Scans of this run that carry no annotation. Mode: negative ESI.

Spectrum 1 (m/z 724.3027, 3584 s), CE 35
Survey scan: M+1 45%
706.3072 100
680.3372 95
308.2454 56
705.6479 22
465.3957 12
310.2412 10
644.3862 10
590.4722 10
548.3129 10
272.2122 10
589.4228 10
688.3654 9
678.4445 8
254.2105 8
451.3335 7
576.0295 7
662.2044 6
467.5427 6

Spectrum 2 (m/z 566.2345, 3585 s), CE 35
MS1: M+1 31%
308.1826 100
272.1972 87
548.2158 39
422.2735 33
254.1258 22
530.3533 16
306.1279 15
522.3051 14
470.3978 14
270.1480 11
486.2936 10
290.0723 8
504.2256 8
442.8061 8
366.2715 7
436.5175 7
512.3908 7
386.4627 7

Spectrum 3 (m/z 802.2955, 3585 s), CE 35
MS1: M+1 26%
784.3411 100
506.2321 95
488.2660 40
766.2744 39
377.1832 37
748.2950 29
542.2463 26
444.3220 22
289.9379 20
489.2626 15
783.3101 15
524.1951 14
507.2893 13
359.0419 12
740.2549 12
770.2075 12
470.2495 12
722.4311 11

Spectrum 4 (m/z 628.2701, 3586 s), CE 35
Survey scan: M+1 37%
355.2164 100
272.1004 22
610.3815 6
254.1891 4
609.6696 4
596.2108 2

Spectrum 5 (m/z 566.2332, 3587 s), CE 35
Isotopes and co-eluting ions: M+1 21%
308.0994 100
548.3433 96
272.1413 77
422.3784 49
530.1733 46
254.1846 32
293.2974 25
522.4005 24
210.1407 23
486.3366 20
437.3483 20
306.2170 20
270.0844 18
491.8596 15
520.0777 14
290.1939 14
366.2214 13
424.7203 12

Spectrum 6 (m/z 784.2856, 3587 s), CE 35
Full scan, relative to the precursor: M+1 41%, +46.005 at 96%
506.1533 100
766.2877 99
488.1630 50
748.3143 33
730.3123 29
655.4609 22
619.4504 19
419.1795 14
444.1918 13
470.3398 11
532.2460 10
452.2117 7
426.2950 6
462.2833 6
315.1776 5
765.5255 5
377.1755 5
550.3206 5

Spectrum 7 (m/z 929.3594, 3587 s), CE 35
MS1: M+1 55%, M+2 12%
881.3152 100
911.4201 88
787.2404 24
893.4302 16
733.4498 16
863.3118 13
715.4607 10
766.6074 7
910.7907 6
549.3889 6
769.2992 5
591.2947 4
833.5574 4
685.3090 3
537.4078 3
832.8670 3
764.6779 3
552.4636 2

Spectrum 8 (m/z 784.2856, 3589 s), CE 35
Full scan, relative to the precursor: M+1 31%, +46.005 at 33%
766.2700 100
506.2241 86
488.1946 49
748.4737 37
655.4096 21
730.3697 21
619.3668 17
419.2467 12
444.3391 12
470.2413 11
532.2995 10
254.1736 9
452.2172 8
426.1725 7
550.3929 7
383.2823 5
462.3317 5
323.0838 4

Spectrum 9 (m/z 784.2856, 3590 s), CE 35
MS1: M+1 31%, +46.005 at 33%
767.3745 100
506.1899 87
766.3083 56
488.2006 55
507.2543 46
749.3039 44
489.2540 36
748.3174 28
731.4146 23
656.4731 15
619.2682 15
470.2069 14
655.3542 13
445.3447 12
620.3710 12
730.4379 12
444.2553 11
533.2681 10

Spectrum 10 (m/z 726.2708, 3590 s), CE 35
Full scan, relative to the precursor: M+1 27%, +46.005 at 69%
550.2851 100
708.3472 59
690.3022 50
272.1322 21
707.4304 13
648.1624 13
254.1593 11
308.2063 8
664.3873 8
666.2861 7
678.4124 7
467.1980 6
672.5922 5
681.4570 5
608.4275 5
579.3408 4
688.5596 4
689.5754 4

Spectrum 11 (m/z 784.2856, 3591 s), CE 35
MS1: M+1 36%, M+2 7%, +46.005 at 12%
766.3071 100
506.2579 95
488.2549 67
748.4653 34
730.4250 22
655.3141 22
470.2100 16
532.2488 15
619.3736 15
419.1487 14
444.3656 13
383.1670 11
426.1406 9
550.3139 9
254.0992 8
765.4221 7
380.2869 7
452.1822 6

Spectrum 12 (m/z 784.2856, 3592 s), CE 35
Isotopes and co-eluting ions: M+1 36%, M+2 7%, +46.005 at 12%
767.2424 100
506.2429 78
488.1682 61
766.2537 54
507.2886 51
489.3177 34
749.3629 34
656.4557 24
748.4008 22
731.3978 18
730.4186 15
655.2949 13
444.2798 13
620.3932 13
445.3780 12
470.3192 12
619.3604 11
419.2442 9

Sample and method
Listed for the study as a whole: Petroselinum crispum, blank sample
Acquired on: LTQ-FT (Thermo Fisher Scientific)
Sample: organism: Petroselinum crispum; cultivar: Paramount; treatment: cultivation shelf grown, 34S labeled; tissue: root
Dataset: LC-MS analysis of parsley
